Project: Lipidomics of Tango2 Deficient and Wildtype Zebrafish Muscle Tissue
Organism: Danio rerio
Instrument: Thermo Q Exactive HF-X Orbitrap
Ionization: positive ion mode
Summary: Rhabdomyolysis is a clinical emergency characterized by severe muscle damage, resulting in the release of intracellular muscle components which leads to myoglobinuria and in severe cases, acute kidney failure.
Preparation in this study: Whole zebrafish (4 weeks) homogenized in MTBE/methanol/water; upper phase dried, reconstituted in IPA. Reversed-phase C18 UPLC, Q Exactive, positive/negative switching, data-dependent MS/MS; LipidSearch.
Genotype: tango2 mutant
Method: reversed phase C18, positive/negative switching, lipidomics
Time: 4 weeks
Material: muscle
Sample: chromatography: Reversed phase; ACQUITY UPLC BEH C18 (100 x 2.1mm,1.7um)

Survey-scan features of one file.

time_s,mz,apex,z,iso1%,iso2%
664,389.3052,6.7e6,-,-,-
664,1283.8214,4.8e6,1,84,-
664,1602.2292,4.4e6,-,-,-
665,770.6071,2.2e7,-,-,-
665,868.6447,1.4e7,1,56,-
665,587.5033,1.2e7,1,44,-
665,1505.1778,1.1e7,-,-,-
665,715.5459,5.0e6,-,-,-
665,1478.1522,4.6e6,1,130,-
665,832.6229,4.3e6,-,-,-
667,1537.2032,3.5e7,-,-,-
667,784.6226,2.6e7,1,45,-
667,1596.2377,1.8e7,1,69,-
667,840.5738,1.7e7,-,-,-
667,680.5713,1.5e7,-,-,-
667,837.5500,9.3e6,-,-,-
667,804.5915,8.1e6,1,57,-
667,777.6478,8.0e6,-,-,-
667,706.5387,7.9e6,-,-,-
667,565.5196,6.0e6,-,-,-
667,849.6610,5.9e6,-,-,-
667,864.5738,5.9e6,-,-,-
667,852.5729,3.9e6,-,-,-
668,842.6275,2.8e7,1,62,-
668,829.6798,2.8e7,1,50,-
668,1571.2303,2.2e7,-,-,-
668,1568.1525,1.6e7,-,-,-
668,1662.2468,1.4e7,1,125,60
668,1556.1577,1.3e7,-,-,-
668,1539.1448,9.5e6,-,-,-
668,626.5224,5.2e6,-,-,-
669,745.6233,7.4e7,-,-,-
669,1506.1867,4.8e7,1,102,-
669,1480.1709,3.7e7,1,84,53
669,1572.1251,3.4e7,1,100,47
669,1440.1773,2.3e7,1,84,-
669,1532.2033,2.2e7,1,99,-
669,1544.2330,1.7e7,-,-,-
669,1634.2495,1.3e7,1,115,-
669,1527.1212,1.2e7,-,-,-
669,264.2687,1.1e7,-,-,-
669,1571.1221,8.1e6,-,-,-
669,742.5720,7.1e6,-,-,-
669,1491.1854,5.3e6,-,-,-
669,1454.1532,5.0e6,1,97,-
669,808.6683,4.8e6,-,-,-
669,1579.1694,4.6e6,-,-,-
669,1632.1171,4.1e6,-,-,-
670,1588.1315,6.6e7,1,103,73
670,1540.1695,3.5e7,1,79,-
670,1608.2325,2.5e7,1,109,79
670,816.5512,1.5e7,1,50,-
670,1515.1559,1.3e7,-,-,-
670,1559.2296,1.1e7,-,-,-
670,1016.7114,7.4e6,1,59,-
670,613.5536,7.3e6,-,-,-
671,1564.1309,3.5e7,1,88,69
671,1546.2206,3.5e7,1,93,-
671,914.6643,3.3e7,1,58,-
671,861.6847,2.7e7,-,-,-
671,407.3158,2.6e7,1,26,-
671,1585.2351,1.8e7,-,-,-
671,487.2822,1.0e7,-,-,-
671,1595.1734,9.7e6,-,-,-
671,333.2788,8.2e6,-,-,-
671,551.5031,6.4e6,-,-,-
671,696.6505,5.7e6,-,-,-
671,351.2893,5.1e6,-,-,-
671,1584.1241,5.1e6,1,109,-
673,660.5568,4.3e7,1,42,-
673,643.5301,3.5e7,1,45,15
673,634.5414,3.0e7,-,-,-
673,617.5142,2.8e7,1,41,-
673,768.5890,2.3e7,1,46,-
673,359.2581,1.6e7,1,32,-
673,599.5037,1.3e7,1,41,-
673,824.6748,8.8e6,-,-,-
673,1596.2010,8.8e6,-,-,-
673,1562.1254,7.0e6,1,86,-
674,846.6386,1.6e7,-,-,-
674,523.4725,1.4e7,-,-,-
674,625.5201,1.1e7,-,-,-
674,823.6021,1.1e7,-,-,-
674,628.5876,1.1e7,-,-,-
674,667.5664,9.4e6,-,-,-
674,605.5154,8.8e6,-,-,-
674,1557.1535,7.8e6,-,-,-
674,610.5771,7.1e6,-,-,-
674,287.2369,5.6e6,-,-,-
674,984.8812,5.3e6,-,-,-
674,670.5485,5.3e6,-,-,-
674,871.6816,4.9e6,-,-,-
674,968.7012,4.6e6,-,-,-
674,812.5463,4.6e6,-,-,-
674,662.6094,4.2e6,-,-,-
674,613.5199,4.0e6,-,-,-
674,240.2323,3.6e6,-,-,-
675,826.6324,8.3e7,1,47,13
675,339.2895,5.4e7,1,26,-
675,790.5684,4.7e7,1,52,-
675,549.4881,4.0e7,1,44,-
675,641.5509,3.8e7,1,48,-
675,361.2739,2.2e7,1,31,-
675,1530.1260,2.0e7,1,86,-
675,771.6380,1.7e7,-,-,-
675,294.3157,1.6e7,-,-,-
675,387.2896,1.5e7,1,26,-
675,584.5254,1.3e7,-,-,-
675,1547.1166,1.3e7,-,-,-
675,1523.1203,1.2e7,-,-,-
675,1549.1375,1.0e7,1,64,-
675,285.2424,9.4e6,-,-,-
675,830.5707,8.8e6,1,39,-
675,1553.1475,7.8e6,-,-,-
675,1529.1350,6.0e6,-,-,-
675,1131.3153,4.5e6,-,-,-
675,536.5410,4.0e6,-,-,-
675,368.4251,3.6e6,-,-,-
676,834.6390,7.6e7,1,52,-
676,591.5350,7.5e7,1,45,9
676,766.5741,5.7e7,1,52,-
676,758.5695,5.6e7,1,44,-
676,611.5408,5.4e7,1,40,-
676,687.5547,3.0e7,1,45,-
676,392.2925,2.9e7,1,27,-
676,311.2581,2.9e7,1,26,-
676,1504.1100,2.2e7,1,84,-
676,792.6701,1.6e7,1,53,-
676,1484.1050,1.4e7,1,103,60
676,1512.1327,1.1e7,1,66,-
676,817.6789,1.0e7,1,66,-
676,625.5547,7.2e6,-,-,-
676,554.5511,5.8e6,-,-,-
676,864.5730,4.9e6,-,-,-
676,1502.1227,4.6e6,1,102,-
676,1497.1080,4.4e6,-,-,-
676,1204.3351,4.3e6,1,70,-
676,630.6178,4.1e6,-,-,-
678,810.6386,8.5e7,1,48,-
678,882.6587,7.7e7,1,54,19
678,916.6792,7.1e7,1,63,19
678,821.6261,4.1e7,-,-,-
678,732.5911,3.1e7,1,37,-
678,1454.0955,1.4e7,1,89,47
678,940.6771,1.1e7,1,57,-
678,795.6097,8.8e6,-,-,-
678,804.5524,5.6e6,-,-,-
678,607.3914,5.5e6,-,-,-
678,266.2844,4.5e6,-,-,-
678,390.2768,4.2e6,-,-,-
678,964.9234,4.2e6,-,-,-
679,728.5595,4.1e7,1,47,13
679,672.5565,3.1e7,1,43,-
679,800.5796,3.0e7,-,-,-
679,809.6557,2.5e7,-,-,-
679,655.5298,2.5e7,1,46,-
679,792.5896,2.2e7,1,44,-
679,327.2894,2.2e7,1,21,-
679,836.5477,2.0e7,-,-,-
679,659.5616,2.0e7,-,-,-
679,832.5851,1.9e7,1,51,-
679,561.5246,1.8e7,1,37,-
679,705.5830,1.3e7,1,59,-
679,780.5526,1.2e7,-,-,-
679,887.7032,1.2e7,1,80,-
679,598.5771,1.2e7,-,-,-
679,892.6706,9.1e6,1,43,-
679,364.2612,7.7e6,-,-,-
679,1297.8374,7.2e6,1,68,-
679,587.5384,5.9e6,-,-,-
679,724.5267,5.6e6,-,-,-
679,667.6126,4.7e6,-,-,-
679,990.9430,4.4e6,-,-,-
679,623.5030,4.2e6,-,-,-
679,928.7056,3.9e6,-,-,-
679,668.6163,3.7e6,-,-,-
680,846.6000,3.4e7,1,56,-
680,848.6542,2.5e7,1,53,-
680,843.6948,2.2e7,1,62,-
680,966.6950,1.8e7,1,66,-
680,791.6646,1.7e7,-,-,-
680,942.6923,1.5e7,-,-,-
680,617.5505,1.3e7,1,43,-
680,615.4965,1.2e7,-,-,-
680,641.5123,1.1e7,-,-,-
680,766.6555,9.6e6,-,-,-
680,1644.2566,5.8e6,-,-,-
681,575.5036,8.5e7,1,37,-
681,601.5192,7.5e7,1,43,-
681,313.2736,6.4e7,1,18,-
681,679.5669,5.2e7,1,47,-
681,636.5572,3.7e7,-,-,-
681,610.5409,3.7e7,-,-,-
681,1561.2358,1.3e7,-,-,-
681,781.5944,1.2e7,-,-,-
681,1542.1813,8.9e6,-,-,-
681,714.5414,8.7e6,-,-,-
681,1490.1543,8.5e6,1,88,73
681,649.5563,5.2e6,-,-,-
683,1522.2104,5.2e7,1,91,-
